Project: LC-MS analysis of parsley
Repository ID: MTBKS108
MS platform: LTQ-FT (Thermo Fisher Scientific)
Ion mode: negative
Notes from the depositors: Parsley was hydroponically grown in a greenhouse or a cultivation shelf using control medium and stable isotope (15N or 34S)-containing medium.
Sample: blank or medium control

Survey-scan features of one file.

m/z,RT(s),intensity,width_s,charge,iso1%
526.221,3238,1.1e3,35,-,-
480.462,3238,7.1e2,21,-,-
526.209,3241,1.2e3,29,-,-
613.910,3241,9.2e2,32,-,-
736.687,3241,8.5e2,35,-,-
280.983,3245,7.0e2,89,-,-
325.185,3249,1.6e3,27,1,35
581.615,3249,1.1e3,30,-,-
526.180,3255,1.1e3,11,-,-
1381.239,3257,9.4e2,132,-,-
581.593,3260,1.2e3,22,-,-
480.449,3262,8.5e2,48,-,-
736.675,3273,8.9e2,51,-,-
581.575,3273,7.2e2,26,-,-
581.584,3276,1.3e3,35,-,-
526.190,3276,1.0e3,17,-,-
650.006,3280,1.3e3,122,-,-
1381.223,3280,9.1e2,66,-,-
552.506,3280,7.7e2,35,-,-
1104.990,3280,7.4e2,66,-,-
480.442,3289,9.8e2,52,-,-
690.625,3289,7.9e2,110,-,-
613.897,3297,9.6e2,69,-,-
526.219,3303,1.1e3,9,-,-
650.030,3303,1.1e3,12,-,-
480.462,3303,9.2e2,18,-,-
613.919,3303,9.0e2,16,-,-
581.592,3321,1.3e3,26,-,-
526.203,3321,1.1e3,26,-,-
613.902,3321,9.3e2,18,-,-
690.637,3321,8.2e2,45,-,-
480.447,3324,8.2e2,30,-,-
275.169,3328,7.2e2,67,-,-
581.570,3335,7.8e2,71,-,-
649.985,3339,8.1e2,52,-,-
330.980,3343,9.1e2,337,-,-
247.137,3343,8.3e2,56,-,-
650.027,3347,1.2e3,15,-,-
380.977,3347,9.5e2,210,-,-
736.694,3347,7.5e2,44,-,-
